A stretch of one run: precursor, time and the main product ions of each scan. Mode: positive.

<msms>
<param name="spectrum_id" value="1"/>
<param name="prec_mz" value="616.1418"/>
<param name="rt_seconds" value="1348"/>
<mz>73.047 74.048 75.044 147.066 148.067 149.045 149.063 150.045 151.043 221.084 222.085 223.082 224.084 239.094 241.094 267.998 268.995 269.997 282.054 283.049 284.050 285.011 286.011 287.008 288.008 301.059 302.060 355.069 356.070 357.068 358.070 359.067 360.067 404.981 614.183 616.139</mz>
<intensity>512 109 162 144 69 98 114 56 82 148 117 188 121 81 117 51 159 64 66 168 82 59 65 135 77 161 91 84 141 412 269 346 97 57 639 999</intensity>
</msms>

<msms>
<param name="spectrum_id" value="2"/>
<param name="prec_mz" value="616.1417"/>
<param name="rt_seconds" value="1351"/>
<mz>73.047 74.048 75.043 147.065 148.066 149.045 149.063 151.042 221.085 222.085 223.082 224.085 239.095 240.094 241.092 267.000 268.997 269.998 270.994 282.051 283.049 284.050 285.011 285.046 286.011 287.008 288.010 301.060 356.072 357.068 358.069 359.067 360.068 404.980 614.181 616.141</mz>
<intensity>454 88 108 83 79 145 79 97 156 107 231 78 75 64 115 64 193 64 68 70 179 77 67 64 79 183 69 128 91 359 224 229 68 65 424 999</intensity>
</msms>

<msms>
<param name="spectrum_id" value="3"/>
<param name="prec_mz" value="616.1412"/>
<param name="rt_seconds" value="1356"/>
<mz>73.046 74.047 75.043 147.065 148.067 149.045 149.062 150.046 151.042 221.083 222.085 223.082 224.083 239.094 241.093 267.999 268.997 282.052 283.049 284.048 285.011 286.011 287.007 288.007 289.005 299.064 301.060 303.059 355.071 356.072 357.069 358.068 359.066 360.066 614.181 616.140</mz>
<intensity>389 106 102 110 77 147 117 73 88 112 102 156 65 99 133 76 136 80 140 79 69 66 176 95 86 72 106 72 89 117 355 257 323 71 634 999</intensity>
</msms>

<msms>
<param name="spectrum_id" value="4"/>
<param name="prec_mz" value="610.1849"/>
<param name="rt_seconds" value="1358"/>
<mz>73.047 74.047 147.065 148.066 149.045 207.032 221.084 222.085 223.083 225.043 239.095 266.999 268.000 268.996 281.051 282.052 283.048 285.010 286.010 299.062 300.062 326.966 344.977 355.070 356.070 357.068 371.101 400.985 401.985 415.037 418.996 577.125 610.184</mz>
<intensity>636 43 377 51 262 53 583 117 42 48 208 535 117 68 490 114 56 318 80 248 64 91 53 999 310 154 49 190 65 45 65 49 634</intensity>
</msms>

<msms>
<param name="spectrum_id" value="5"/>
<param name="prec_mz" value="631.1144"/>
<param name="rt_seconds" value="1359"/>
<mz>631.111</mz>
<intensity>999</intensity>
</msms>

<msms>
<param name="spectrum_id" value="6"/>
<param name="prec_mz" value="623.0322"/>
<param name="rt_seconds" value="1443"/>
<mz>331.954 477.989 540.006 623.029</mz>
<intensity>361 313 784 999</intensity>
</msms>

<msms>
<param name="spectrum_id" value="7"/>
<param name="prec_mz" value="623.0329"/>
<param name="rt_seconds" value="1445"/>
<mz>331.954 393.971 540.003 623.032</mz>
<intensity>293 248 619 999</intensity>
</msms>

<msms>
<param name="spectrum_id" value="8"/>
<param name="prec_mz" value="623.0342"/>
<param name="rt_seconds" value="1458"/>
<mz>331.954 393.969 413.976 415.975 455.985 477.992 540.006 623.031</mz>
<intensity>290 331 207 238 193 375 655 999</intensity>
</msms>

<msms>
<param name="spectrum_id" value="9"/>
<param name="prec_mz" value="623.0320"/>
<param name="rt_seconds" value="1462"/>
<mz>331.956 351.960 393.971 413.974 455.987 475.993 477.987 540.004 558.016 623.031</mz>
<intensity>257 194 381 183 238 254 365 690 259 999</intensity>
</msms>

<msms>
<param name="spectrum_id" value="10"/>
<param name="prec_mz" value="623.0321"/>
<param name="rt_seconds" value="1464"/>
<mz>331.954 393.970 413.974 415.970 455.985 475.993 477.991 540.006 558.015 623.029</mz>
<intensity>257 522 220 184 242 398 357 710 300 999</intensity>
</msms>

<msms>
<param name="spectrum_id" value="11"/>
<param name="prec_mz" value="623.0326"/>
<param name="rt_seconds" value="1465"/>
<mz>331.954 351.958 393.970 413.976 415.971 455.987 475.995 477.990 540.006 558.016 623.032</mz>
<intensity>209 183 365 190 179 227 335 401 675 284 999</intensity>
</msms>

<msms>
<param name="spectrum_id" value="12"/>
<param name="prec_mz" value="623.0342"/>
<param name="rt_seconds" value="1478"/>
<mz>289.943 331.956 351.959 393.971 413.974 415.974 455.987 475.995 477.992 540.006 558.016 623.032</mz>
<intensity>180 207 210 454 316 184 241 285 385 750 285 999</intensity>
</msms>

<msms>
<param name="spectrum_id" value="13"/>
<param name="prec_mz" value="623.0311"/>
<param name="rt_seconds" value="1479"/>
<mz>289.944 331.956 393.972 413.976 415.972 455.989 475.996 477.990 540.006 558.016 623.031</mz>
<intensity>226 229 431 248 219 214 372 428 837 286 999</intensity>
</msms>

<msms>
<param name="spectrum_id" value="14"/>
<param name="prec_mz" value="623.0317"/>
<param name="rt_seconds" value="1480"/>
<mz>289.942 331.953 393.969 413.976 415.973 455.990 475.993 477.988 540.007 558.019 623.031</mz>
<intensity>192 286 402 243 240 283 291 409 682 220 999</intensity>
</msms>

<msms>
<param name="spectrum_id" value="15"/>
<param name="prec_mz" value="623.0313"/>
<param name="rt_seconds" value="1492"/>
<mz>331.952 393.968 413.975 415.971 455.987 475.994 477.991 540.005 558.017 623.031</mz>
<intensity>218 356 185 162 238 303 449 731 235 999</intensity>
</msms>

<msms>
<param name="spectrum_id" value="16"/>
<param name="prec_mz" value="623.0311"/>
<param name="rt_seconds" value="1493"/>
<mz>269.937 331.954 351.959 393.972 413.978 415.976 455.992 475.994 477.987 540.007 558.015 623.031</mz>
<intensity>232 308 257 485 320 247 328 479 516 870 284 999</intensity>
</msms>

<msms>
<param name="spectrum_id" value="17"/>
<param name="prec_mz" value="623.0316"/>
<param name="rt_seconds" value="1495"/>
<mz>125.992 289.943 331.954 351.958 393.971 413.975 415.974 455.988 475.993 477.988 540.009 623.032</mz>
<intensity>177 197 371 204 645 256 295 257 283 384 880 999</intensity>
</msms>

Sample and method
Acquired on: impact II
Run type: blank
Title: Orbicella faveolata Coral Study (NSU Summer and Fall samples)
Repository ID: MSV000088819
